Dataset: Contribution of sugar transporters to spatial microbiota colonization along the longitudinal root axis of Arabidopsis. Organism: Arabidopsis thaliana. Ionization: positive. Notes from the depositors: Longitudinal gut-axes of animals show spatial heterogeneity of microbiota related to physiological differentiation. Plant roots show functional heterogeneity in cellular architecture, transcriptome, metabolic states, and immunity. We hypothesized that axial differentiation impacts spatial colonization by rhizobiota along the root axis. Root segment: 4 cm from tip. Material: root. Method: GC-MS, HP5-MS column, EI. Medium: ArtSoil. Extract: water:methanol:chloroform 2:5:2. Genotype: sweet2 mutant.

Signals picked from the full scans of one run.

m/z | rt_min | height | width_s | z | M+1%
107.0 | 15.63 | 4.7e3 | 2 | - | -
154.1 | 15.63 | 4.7e3 | 2 | - | -
68.0 | 15.63 | 4.7e3 | 2 | - | -
82.0 | 15.63 | 4.6e3 | 2 | - | -
327.2 | 15.63 | 4.5e3 | 2 | - | -
123.1 | 15.63 | 4.3e3 | 2 | - | -
87.0 | 15.63 | 4.1e3 | 2 | - | -
255.1 | 15.63 | 4.1e3 | 2 | 1 | 24
91.0 | 15.63 | 4.0e3 | 2 | - | -
86.0 | 15.63 | 4.0e3 | 2 | - | -
216.1 | 15.63 | 3.8e3 | 2 | - | -
113.0 | 15.63 | 3.4e3 | 2 | - | -
140.1 | 15.63 | 3.2e3 | 2 | - | -
139.1 | 15.63 | 3.0e3 | 2 | - | -
88.0 | 15.63 | 2.6e3 | 2 | - | -
155.0 | 15.63 | 2.5e3 | 2 | - | -
106.0 | 15.63 | 2.3e3 | 3 | - | -
168.1 | 15.63 | 2.0e3 | 2 | - | -
163.0 | 15.63 | 1.4e3 | 2 | - | -
124.0 | 15.63 | 1.3e3 | 2 | - | -
158.0 | 15.63 | 1.3e3 | 2 | - | -
297.1 | 15.63 | 1.3e3 | 2 | 1 | 32
283.1 | 15.64 | 5.5e3 | 2 | 1 | 25
125.0 | 15.64 | 4.6e3 | 2 | - | -
182.1 | 15.64 | 3.2e3 | 2 | - | -
110.1 | 15.64 | 2.7e3 | 2 | - | -
90.0 | 15.64 | 2.1e3 | 2 | - | -
196.1 | 15.64 | 1.9e3 | 2 | - | -
141.0 | 15.64 | 1.8e3 | 3 | - | -
181.1 | 15.64 | 1.6e3 | 2 | - | -
169.0 | 15.64 | 1.5e3 | 2 | - | -
177.0 | 15.64 | 1.5e3 | 3 | - | -
238.1 | 15.64 | 1.3e3 | 2 | - | -
156.0 | 15.64 | 1.2e3 | 3 | - | -
194.1 | 15.64 | 1.2e3 | 2 | - | -
151.0 | 15.64 | 1.2e3 | 3 | - | -
311.2 | 15.64 | 3.2e3 | 2 | - | -
167.1 | 15.64 | 1.7e3 | 2 | - | -
210.1 | 15.64 | 1.3e3 | 2 | - | -
142.0 | 15.64 | 1.6e3 | 5 | - | -
333.1 | 15.70 | 5.9e3 | 2 | 1 | 31
205.1 | 15.70 | 4.8e3 | 3 | - | -
282.1 | 15.70 | 3.3e3 | 2 | - | -
277.0 | 15.70 | 1.2e3 | 2 | - | -
238.1 | 15.70 | 1.2e3 | 2 | - | -
292.1 | 15.70 | 5.3e3 | 2 | - | -
305.1 | 15.70 | 5.1e3 | 2 | - | -
319.1 | 15.70 | 4.1e3 | 2 | 1 | 36
189.0 | 15.70 | 2.2e3 | 4 | - | -
306.1 | 15.70 | 2.1e3 | 2 | - | -
293.1 | 15.70 | 2.1e3 | 2 | - | -
307.1 | 15.70 | 1.7e3 | 2 | 1 | 31
217.1 | 15.71 | 8.0e3 | 2 | 1 | 26
318.1 | 15.71 | 1.3e3 | 2 | - | -
201.1 | 15.73 | 2.9e3 | 2 | 1 | 25
206.1 | 15.73 | 2.4e3 | 2 | - | -
234.0 | 15.73 | 6.1e3 | 2 | 1 | 22
264.0 | 15.73 | 3.3e3 | 2 | - | -
248.9 | 15.73 | 1.4e3 | 2 | 1 | 23
204.1 | 15.74 | 7.9e3 | 2 | - | -
220.0 | 15.74 | 1.8e3 | 2 | - | -
101.9 | 15.87 | 1.7e3 | 3 | - | -
289.1 | 15.87 | 1.3e3 | 2 | 1 | 31
156.0 | 15.88 | 2.6e3 | 2 | - | -
339.0 | 15.88 | 1.5e3 | 1 | 1 | 30
155.0 | 15.88 | 1.3e3 | 3 | - | -
221.0 | 15.88 | 5.5e3 | 2 | 1 | 20
354.1 | 15.88 | 1.7e3 | 1 | 1 | 36
128.0 | 15.88 | 1.5e3 | 4 | - | -
333.1 | 15.92 | 2.4e3 | 2 | 1 | 34
190.0 | 15.93 | 2.5e3 | 2 | - | -
173.0 | 15.93 | 2.6e3 | 2 | - | -
175.0 | 15.93 | 1.2e3 | 5 | - | -
171.0 | 15.94 | 2.4e3 | 3 | - | -
172.0 | 15.94 | 1.8e3 | 2 | - | -
99.0 | 15.94 | 1.7e3 | 3 | - | -
359.1 | 15.94 | 3.7e3 | 3 | 1 | 36
101.0 | 15.94 | 3.5e3 | 3 | - | -
374.1 | 15.94 | 2.8e3 | 3 | - | -
116.0 | 15.94 | 2.7e3 | 3 | - | -
174.0 | 15.94 | 1.4e3 | 3 | - | -
188.0 | 15.94 | 2.0e3 | 3 | - | -
244.0 | 15.94 | 1.7e3 | 2 | - | -
375.1 | 15.94 | 1.2e3 | 2 | - | -
100.0 | 15.95 | 9.3e3 | 3 | - | -
374.1 | 15.95 | 2.8e3 | 3 | - | -
227.0 | 16.00 | 2.2e3 | 2 | 1 | 28
233.0 | 16.00 | 1.3e3 | 2 | - | -
159.0 | 16.00 | 1.0e4 | 2 | 1 | 21
243.1 | 16.00 | 8.6e3 | 2 | 1 | 23
129.0 | 16.00 | 4.2e3 | 3 | - | -
186.0 | 16.00 | 2.0e3 | 2 | - | -
130.0 | 16.00 | 1.9e3 | 3 | - | -
257.1 | 16.00 | 1.6e3 | 2 | - | -
84.0 | 16.00 | 1.7e3 | 4 | - | -
202.0 | 16.00 | 1.6e3 | 2 | - | -
187.0 | 16.01 | 1.3e3 | 2 | - | -
146.0 | 16.04 | 2.0e3 | 1 | - | -
218.1 | 16.05 | 8.9e3 | 2 | 1 | 25
308.1 | 16.05 | 3.8e3 | 2 | 1 | 33
